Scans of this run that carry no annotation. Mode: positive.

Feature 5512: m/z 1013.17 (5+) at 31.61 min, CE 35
mz,Relative
463.24,51
473.38,34
475.82,33
514.04,57
543.55,24
624.41,44
650.50,33
676.81,80
677.50,38
685.14,58
691.07,26
733.00,52
733.77,27
748.29,24
802.07,46
814.66,59
827.53,77
840.60,30
852.55,97
881.20,21
895.53,32
992.33,62
1085.67,75
1150.49,31
1151.58,69
1193.53,999
1194.50,22
1196.32,70
1231.36,300
1239.82,39
1370.80,55
1384.05,35

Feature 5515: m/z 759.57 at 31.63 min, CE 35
mz,Relative
220.05,151
249.05,113
265.34,210
281.40,275
340.86,258
368.52,202
395.08,145
428.73,205
451.44,138
478.24,731
479.81,946
496.58,441
497.77,689
502.27,556
503.10,824
576.63,229
583.40,469
597.34,767
599.18,194
637.37,192
640.43,154
641.24,546
652.85,194
669.02,235
675.30,200
715.31,186
727.30,417
740.71,757
741.31,309
742.35,705
744.10,999

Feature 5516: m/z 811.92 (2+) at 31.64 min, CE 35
mz,Relative
309.07,21
456.03,21
658.31,26
666.11,72
667.03,114
680.17,231
680.92,453
681.97,26
683.35,21
722.70,58
723.53,131
728.32,90
736.64,330
737.45,999
738.40,43
788.97,237
794.14,109
795.04,22
995.38,35
996.47,37
1065.46,44
1066.52,35
1067.52,63
1164.62,41
1165.59,124
1166.48,149
1167.60,39
1222.61,30
1223.56,66

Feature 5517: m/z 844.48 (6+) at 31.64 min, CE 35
mz,Relative
602.84,74
628.91,57
677.33,83
685.29,131
685.97,50
696.38,46
715.24,111
732.78,102
733.57,93
741.97,503
743.04,53
790.62,61
810.37,69
814.50,727
877.51,186
878.25,93
890.94,47
895.33,999
896.67,89
903.36,60
904.01,137
910.60,122
911.31,67
923.52,146
951.81,242
972.78,266
987.50,118
991.87,604
1029.86,46
1053.53,49
1072.36,114
1073.26,45
1085.10,154
1085.71,819
1123.30,56
1193.31,214

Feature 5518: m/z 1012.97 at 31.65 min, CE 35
mz,Relative
381.30,42
595.34,410
629.14,999
668.84,200
672.64,71
685.11,66
735.44,191
741.82,393
750.54,529
785.75,89
865.60,75
872.80,227
881.58,195
928.95,116
949.49,117
969.72,158
976.18,516

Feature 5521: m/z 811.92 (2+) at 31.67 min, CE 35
mz,Relative
308.17,22
666.06,66
666.96,107
680.28,341
680.99,414
722.78,38
723.51,141
728.22,61
736.74,434
737.48,999
788.96,234
793.73,45
794.48,104
802.62,23
995.34,22
996.35,37
1065.46,33
1066.51,67
1067.52,49
1164.51,44
1165.50,105
1166.61,170
1167.60,34
1221.59,32
1222.53,30
1223.53,59
1224.54,37

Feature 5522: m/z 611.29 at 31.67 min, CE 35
mz,Relative
175.18,21
195.19,126
196.14,89
197.20,35
225.18,32
236.09,87
237.11,44
337.14,21
338.27,27
365.15,53
366.24,110
367.19,84
368.23,36
369.19,51
370.19,52
381.22,21
397.26,384
398.26,652
399.22,771
436.15,72
437.21,102
438.18,82
448.24,202
449.25,604
450.15,999
561.51,29
562.21,30
577.42,24
578.42,27
579.33,457
593.46,26
594.40,33

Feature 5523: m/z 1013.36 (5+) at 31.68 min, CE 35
mz,Relative
558.46,25
594.35,28
631.82,38
640.90,49
663.85,29
667.29,44
701.60,26
708.05,39
711.29,26
716.31,73
733.15,46
742.24,100
814.41,26
833.54,20
896.05,29
906.99,26
910.40,31
929.86,42
961.75,27
979.66,54
1086.36,44
1158.57,128
1160.84,21
1161.64,30
1192.93,235
1193.68,999
1196.06,79
1216.12,50
1231.22,59
1410.63,21
1484.17,43
1902.06,37

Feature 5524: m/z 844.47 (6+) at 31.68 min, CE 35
mz,Relative
602.77,46
628.70,72
676.33,44
677.61,52
685.49,248
696.38,57
715.44,87
733.09,134
741.93,487
790.35,48
791.05,89
814.47,810
877.68,185
894.59,93
895.25,765
903.32,163
904.02,107
910.63,150
923.67,78
947.36,49
951.43,133
952.06,88
972.67,185
987.10,57
987.84,56
991.75,421
992.40,131
1016.15,58
1029.30,61
1072.27,59
1073.07,52
1085.66,999
1123.05,58
1193.08,174
1193.80,66
1482.74,56

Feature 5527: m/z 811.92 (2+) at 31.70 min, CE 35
mz,Relative
456.16,35
665.70,31
666.71,163
667.46,34
680.12,269
680.97,484
722.73,50
723.42,148
727.87,39
728.64,94
736.72,423
737.49,999
738.35,24
788.96,287
793.73,76
794.48,96
802.60,43
994.47,21
995.24,26
996.41,49
1065.47,27
1066.50,47
1067.48,59
1138.56,25
1164.54,67
1165.51,166
1166.51,152
1167.56,39
1222.60,56
1223.52,83

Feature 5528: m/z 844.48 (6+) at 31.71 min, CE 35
mz,Relative
628.87,89
677.28,65
685.53,235
715.25,56
732.97,123
733.73,69
741.93,461
742.93,107
761.27,58
790.39,86
791.20,118
814.48,964
815.44,65
877.81,185
891.03,84
894.73,48
895.34,918
903.52,223
904.45,51
910.84,94
911.55,48
923.55,146
951.63,148
952.49,52
972.74,210
973.53,52
987.25,56
991.74,530
992.46,136
1015.85,82
1029.83,100
1072.42,110
1085.70,999
1193.28,167
1194.22,52
1483.58,61

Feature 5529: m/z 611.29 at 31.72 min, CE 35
mz,Relative
174.29,24
194.55,26
195.16,137
196.12,91
197.23,57
224.26,28
236.13,54
237.27,68
238.32,26
336.19,26
337.18,31
338.11,27
349.10,29
365.11,54
366.23,82
367.14,139
368.28,65
369.21,87
370.15,83
381.24,31
397.19,455
398.22,725
399.23,820
406.12,24
435.46,46
436.18,58
437.24,102
438.27,99
448.29,247
449.26,828
450.19,999
538.49,24
578.60,104
579.26,436
593.26,62
594.16,53

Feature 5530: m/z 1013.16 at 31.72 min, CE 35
mz,Relative
357.00,84
410.93,37
451.19,95
485.76,309
542.78,196
584.41,233
606.83,231
667.80,87
668.48,83
676.07,312
677.52,225
685.43,91
732.78,447
742.02,999
761.97,180
774.21,72
791.00,37
847.48,140
867.14,44
879.25,103
882.20,48
895.37,388
952.40,219
956.13,171
991.52,215

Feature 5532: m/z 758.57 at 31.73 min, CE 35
mz,Relative
234.22,45
310.36,111
311.72,49
315.18,211
496.34,516
502.44,999
519.57,274
548.16,93
590.06,310
596.39,551
681.86,197
699.60,87
740.18,38

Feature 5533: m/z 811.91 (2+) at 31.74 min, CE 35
mz,Relative
666.67,100
667.49,23
680.33,299
681.01,280
681.93,23
723.24,150
723.98,28
728.45,58
737.18,999
737.93,209
788.98,241
793.83,57
794.55,79
1065.42,28
1066.49,49
1067.40,53
1164.48,49
1165.48,110
1166.53,145
1167.58,33
1221.74,22
1222.62,39
1223.61,61

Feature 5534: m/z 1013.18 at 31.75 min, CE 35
mz,Relative
432.24,47
454.26,70
537.38,96
549.23,62
620.03,24
677.04,464
733.31,999
741.89,454
833.58,285
853.03,31
882.69,29
899.10,132
904.31,140
984.61,52
992.39,45
995.56,238
999.17,76

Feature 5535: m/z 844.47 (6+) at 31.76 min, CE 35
mz,Relative
602.75,62
628.81,66
659.04,43
676.50,80
677.55,96
685.42,138
686.24,42
696.53,38
715.19,75
733.25,162
741.76,267
742.43,137
790.57,66
810.37,46
814.47,999
877.78,202
895.18,865
903.43,172
904.24,75
910.69,68
923.60,121
947.32,58
951.73,128
972.76,184
987.71,78
991.81,625
1015.78,83
1029.43,56
1072.24,87
1073.35,43
1085.23,251
1085.92,722
1123.15,43
1193.18,90
1369.41,49
1482.50,38

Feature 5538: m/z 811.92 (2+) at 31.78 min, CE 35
mz,Relative
308.18,45
440.23,23
666.16,70
666.95,162
672.26,32
679.96,131
680.69,608
681.46,153
723.28,218
728.63,69
736.81,629
737.49,999
738.48,32
788.77,220
789.41,62
794.17,162
795.07,38
802.29,24
803.02,28
995.55,34
996.52,31
1065.45,32
1066.47,86
1067.57,77
1164.61,83
1165.56,131
1166.49,177
1167.60,39
1221.66,24
1222.63,52
1223.52,76
1224.49,24
1360.71,23

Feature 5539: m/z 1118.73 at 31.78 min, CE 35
mz,Relative
583.58,375
763.33,999
957.26,792
1058.48,291
1073.16,191
1074.38,327
1101.31,696

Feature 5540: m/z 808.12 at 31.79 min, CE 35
mz,Relative
495.08,42
527.48,48
564.62,25
572.34,35
602.86,119
606.47,51
619.79,37
620.40,30
628.74,43
629.51,25
642.82,49
671.92,26
676.53,92
677.35,23
680.48,80
685.42,337
686.54,28
696.41,77
715.39,66
728.16,38
733.13,198
733.98,37
741.78,273
742.49,186
755.42,26
759.99,999
761.00,47
761.78,30
766.75,35
767.79,98
772.72,27
780.40,80
781.58,26
788.19,84
789.22,43
790.68,142

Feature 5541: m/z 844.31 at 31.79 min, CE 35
mz,Relative
525.38,24
585.09,33
586.84,30
602.45,47
603.20,40
611.18,25
614.74,31
628.84,97
635.73,30
662.34,20
671.92,32
676.25,64
677.35,27
685.60,249
696.61,26
706.47,46
715.28,98
724.59,46
725.40,22
728.67,22
729.68,24
732.86,118
741.95,474
753.01,31
772.50,24
781.91,21
790.56,137
797.35,37
798.30,31
810.37,38
814.35,999
815.51,21

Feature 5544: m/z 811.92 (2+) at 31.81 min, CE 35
mz,Relative
666.14,67
666.98,151
671.20,23
679.84,56
680.64,545
681.52,69
722.54,37
723.48,101
728.29,50
737.08,999
737.85,204
788.99,243
794.14,105
794.95,38
995.50,38
996.48,23
1065.54,27
1066.42,46
1067.45,49
1164.38,24
1165.56,98
1166.58,151
1222.46,44
1223.61,87

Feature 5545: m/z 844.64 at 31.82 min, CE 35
mz,Relative
563.10,20
572.29,33
585.42,25
602.90,51
606.30,25
628.94,87
635.15,24
671.49,33
672.19,33
676.51,100
677.34,88
678.11,56
685.39,298
686.58,58
696.49,39
706.57,35
715.36,56
729.85,32
733.02,179
733.95,26
741.84,529
742.44,470
761.31,28
775.53,28
781.56,30
782.29,21
790.29,27
791.00,42
810.39,42
811.39,30
814.49,999
816.05,27
816.69,21
820.12,21

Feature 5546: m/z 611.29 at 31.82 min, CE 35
mz,Relative
174.34,28
175.29,30
195.12,157
196.19,96
197.22,47
225.39,41
236.24,59
237.25,78
238.17,21
336.10,27
338.27,36
356.29,23
365.23,77
366.26,114
367.14,123
368.20,60
369.18,62
370.21,94
382.35,30
397.21,352
398.18,654
399.21,949
414.38,21
436.20,42
437.26,72
438.20,144
448.35,314
449.22,824
450.14,999
562.41,27
566.15,21
578.56,105
579.30,428
582.18,22
593.24,83
594.39,62

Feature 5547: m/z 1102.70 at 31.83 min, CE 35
mz,Relative
339.27,129
372.52,100
429.33,42
485.22,341
486.33,236
504.41,37
514.26,75
515.32,38
535.02,32
536.30,34
565.96,32
579.24,43
599.41,64
608.39,168
620.31,68
633.47,36
638.24,45
647.30,343
648.22,293
665.28,937
666.30,999
685.38,36
713.48,69
746.19,70
831.56,47
835.30,73
860.26,116
874.66,53
892.19,171
893.49,41
971.53,35
989.49,127
1044.51,346
1056.63,45
1074.32,51
1084.64,598

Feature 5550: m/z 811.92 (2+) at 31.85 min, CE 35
mz,Relative
308.27,39
666.03,93
666.77,140
667.54,37
680.16,264
680.93,602
682.03,32
683.15,24
714.25,23
722.86,97
723.61,133
728.13,41
728.98,44
736.82,580
737.50,999
788.97,358
793.80,136
794.48,91
802.53,42
994.44,28
995.56,42
996.58,20
1065.53,40
1066.47,63
1067.47,71
1138.57,22
1164.57,61
1165.48,149
1166.49,172
1167.51,51
1221.59,25
1222.57,62
1223.49,116

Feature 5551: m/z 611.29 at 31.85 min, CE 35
mz,Relative
174.31,27
175.35,21
195.19,147
196.16,92
197.19,43
224.25,38
236.32,82
237.24,58
238.28,24
338.14,24
349.30,20
355.29,26
365.20,57
366.22,91
367.11,101
368.38,48
369.26,66
370.22,101
397.22,451
398.21,730
399.23,781
435.39,41
436.28,98
437.20,126
438.11,149
448.24,244
449.26,688
450.27,999
562.27,31
578.70,86
579.41,440
593.24,49
594.32,29

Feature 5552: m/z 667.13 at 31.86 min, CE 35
mz,Relative
230.09,25
269.15,43
323.08,99
330.16,95
345.10,999

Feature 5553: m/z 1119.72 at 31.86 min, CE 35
mz,Relative
638.49,417
829.75,749
973.61,216
990.14,999
1008.92,384

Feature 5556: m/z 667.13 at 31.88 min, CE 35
mz,Relative
230.05,29
269.13,40
323.12,112
330.07,103
345.03,999

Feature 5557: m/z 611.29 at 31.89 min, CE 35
mz,Relative
174.28,33
193.18,23
194.65,23
195.27,110
196.21,76
197.26,38
236.23,83
237.23,38
350.16,29
365.23,85
366.21,86
367.22,146
368.24,46
369.17,95
370.12,94
397.28,409
398.26,617
399.22,870
406.31,41
415.35,32
436.03,80
437.10,95
438.21,141
448.15,244
449.20,759
450.26,999
562.30,24
578.27,52
579.26,361
593.34,63
594.34,55

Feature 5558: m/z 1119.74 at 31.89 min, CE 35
mz,Relative
478.34,609
829.73,492
898.54,369
957.75,758
1075.15,999
1087.62,529
1094.28,222
1100.30,879

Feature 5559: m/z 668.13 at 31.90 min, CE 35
mz,Relative
213.25,20
230.02,28
231.18,24
259.22,23
269.20,73
270.12,59
286.91,29
305.05,32
306.08,25
323.09,125
324.09,101
330.07,105
331.12,85
345.14,999
346.18,980

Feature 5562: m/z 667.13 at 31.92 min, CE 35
mz,Relative
230.12,31
241.12,21
259.02,22
269.14,44
323.07,113
330.14,101
345.09,999

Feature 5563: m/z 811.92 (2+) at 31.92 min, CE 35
mz,Relative
308.17,48
457.17,25
666.11,92
666.98,165
680.16,312
680.95,668
681.95,63
722.43,49
723.45,261
727.63,26
728.53,68
736.96,700
737.56,999
738.38,41
780.87,21
788.99,369
789.92,32
793.68,53
794.39,82
802.82,30
995.52,40
996.50,23
1065.51,36
1066.50,43
1067.53,75
1068.65,22
1164.64,98
1165.55,164
1166.59,216
1167.55,41
1221.57,26
1222.46,52
1223.54,86
1224.71,36
1360.64,41

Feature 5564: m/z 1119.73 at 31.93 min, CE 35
mz,Relative
595.91,435
716.32,939
799.27,878
799.98,456
822.95,999
1101.62,869

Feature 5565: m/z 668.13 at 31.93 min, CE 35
mz,Relative
230.11,42
242.01,33
269.05,44
270.02,28
323.08,110
324.13,110
330.04,111
331.10,96
345.10,881
346.06,999

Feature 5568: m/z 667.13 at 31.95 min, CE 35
mz,Relative
230.06,22
241.06,21
269.12,49
304.99,27
323.09,106
330.12,91
345.07,999

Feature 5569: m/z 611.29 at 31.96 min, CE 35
mz,Relative
174.32,37
195.23,106
196.27,92
197.16,35
224.28,20
236.34,80
237.17,43
238.22,21
336.19,25
338.26,22
365.40,69
366.24,91
367.32,110
368.23,31
369.12,80
370.15,80
397.19,365
398.20,661
399.18,840
436.17,63
437.08,90
438.20,110
448.21,254
449.17,564
450.15,999
562.23,25
577.27,22
579.25,477
582.23,27
593.35,49
594.24,45

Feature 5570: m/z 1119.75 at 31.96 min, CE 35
mz,Relative
451.15,671
542.35,471
656.55,611
670.46,999
957.31,278
1021.42,982
1053.54,665
1101.22,194

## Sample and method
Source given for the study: Spinacia oleracea
Mass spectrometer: LTQ-FT (Thermo Fisher Scientific)
Sample: tissue: leaf; organism: Spinacia oleracea; cultivar: Kanaji
Project: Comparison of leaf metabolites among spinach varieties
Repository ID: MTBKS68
